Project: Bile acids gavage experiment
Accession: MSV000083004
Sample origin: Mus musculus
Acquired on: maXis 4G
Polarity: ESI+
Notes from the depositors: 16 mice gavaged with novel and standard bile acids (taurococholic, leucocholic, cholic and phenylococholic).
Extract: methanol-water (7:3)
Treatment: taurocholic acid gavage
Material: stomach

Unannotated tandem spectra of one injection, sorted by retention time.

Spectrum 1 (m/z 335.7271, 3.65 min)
- minor (up to 15%): 84.085, 110.076, 111.095, 130.063, 130.110, 146.117, 185.093, 195.094, 197.165, 199.179, 211.145, 243.173, 244.169, 245.129, 280.163, 327.214
- major (over 15%): 86.102, 113.075, 120.084, 121.089, 129.106, 136.078, 143.120, 157.101, 166.088, 173.128, 183.150, 260.199

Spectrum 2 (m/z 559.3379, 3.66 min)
- major (over 15%): 84.087, 86.101, 110.075, 120.084, 129.105, 136.079, 171.114, 173.132, 183.150, 185.166, 187.108, 199.107, 201.125, 202.084, 213.122, 213.159, 228.134, 229.153, 240.133, 245.184, 269.160, 270.144, 273.120, 287.169, 297.154, 298.156, 315.164, 400.256

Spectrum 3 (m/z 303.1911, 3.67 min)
- minor (up to 15%): 85.072, 86.102, 112.089, 114.061, 115.092, 117.076, 121.089, 129.104, 138.071, 166.091, 169.100, 171.115, 183.150, 185.104, 186.102, 201.143, 217.131, 225.169, 226.136, 253.158, 281.109, 287.111, 287.204
- major (over 15%): 120.083, 228.100, 245.127, 287.150, 288.154

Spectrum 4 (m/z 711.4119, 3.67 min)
- minor (up to 15%): 129.106, 171.114, 183.150, 199.111, 201.125, 215.137, 242.146, 301.193, 347.099, 357.210, 380.181, 419.157, 436.233, 533.201, 561.826, 563.292, 676.378, 708.346, 709.352
- major (over 15%): 159.114, 187.107, 211.146, 300.191, 347.138, 414.232, 435.233, 709.857, 711.419

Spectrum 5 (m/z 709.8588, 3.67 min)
- minor (up to 15%): 171.116, 180.102, 229.155, 320.160, 325.190, 347.099, 348.147, 380.181, 436.241, 494.204, 561.816, 562.324, 563.287, 610.348, 676.387, 707.375, 709.858
- major (over 15%): 159.114, 183.150, 187.109, 211.146, 300.193, 301.194, 347.137, 414.233, 435.234, 533.200, 708.340

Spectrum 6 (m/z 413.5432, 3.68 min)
- minor (up to 15%): 166.087, 181.098, 199.107, 203.104, 238.125, 253.129, 282.145, 401.200
- major (over 15%): 84.087, 110.076, 120.085, 129.106, 130.090, 136.079, 166.062, 171.115, 175.110, 185.130, 207.125, 230.149, 235.119, 237.124, 265.118, 285.132, 303.145, 304.146, 382.186, 400.195

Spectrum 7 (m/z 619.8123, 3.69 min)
- minor (up to 15%): 181.098, 187.110, 215.138, 226.121, 229.117, 231.096, 243.133, 245.129, 428.244
- major (over 15%): 110.075, 120.085, 129.105, 136.078, 171.116, 183.151, 199.107, 201.124, 229.157, 230.155, 235.117, 258.144, 261.126, 282.144, 303.145, 400.196, 401.195, 405.208, 619.811

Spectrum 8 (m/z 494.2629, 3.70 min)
- major (over 15%): 86.103, 101.075, 110.075, 120.085, 129.105, 132.105, 136.079, 147.079, 156.077, 157.135, 159.094, 170.094, 171.151, 173.133, 185.165, 199.111, 199.145, 201.122, 215.140, 217.133, 226.122, 226.158, 227.103, 229.157, 233.160, 235.113, 269.159, 326.208

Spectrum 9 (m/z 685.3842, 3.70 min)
- major (over 15%): 86.103, 110.077, 120.085, 129.106, 173.127, 180.104, 183.151, 185.170, 199.110, 201.124, 211.145, 212.105, 213.161, 215.136, 245.129, 255.107, 261.121, 273.120, 282.179, 341.179, 353.146, 370.173, 413.275, 414.277, 455.258, 483.264, 537.270, 554.289

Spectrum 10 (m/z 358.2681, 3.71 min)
- minor (up to 15%): 84.044, 84.086, 87.105, 91.059, 98.064, 103.061, 110.075, 129.106, 130.071, 130.104, 132.084, 136.080, 138.098, 143.086, 167.122, 169.107, 170.058, 183.155, 193.135, 211.136, 227.170, 234.123, 251.149, 253.170, 353.236
- major (over 15%): 86.101, 120.083, 199.182

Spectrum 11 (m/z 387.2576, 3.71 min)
- minor (up to 15%): 83.067, 84.089, 101.077, 110.075, 112.091, 120.083, 129.104, 130.070, 132.085, 136.078, 146.117, 152.108, 159.095, 166.060, 170.140, 188.078, 194.094, 198.132, 210.162, 215.160, 224.145
- major (over 15%): 84.051, 86.102, 129.068, 169.135, 196.145, 197.129, 214.156

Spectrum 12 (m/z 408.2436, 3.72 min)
- minor (up to 15%): 84.050, 86.102, 87.106, 102.060, 103.061, 110.074, 115.090, 119.052, 121.087, 129.105, 132.106, 137.063, 167.088, 179.072, 183.117, 183.153, 185.092, 185.164, 196.099, 197.129, 201.125, 231.111, 243.136, 249.124, 249.159
- major (over 15%): 120.084, 136.079, 180.104
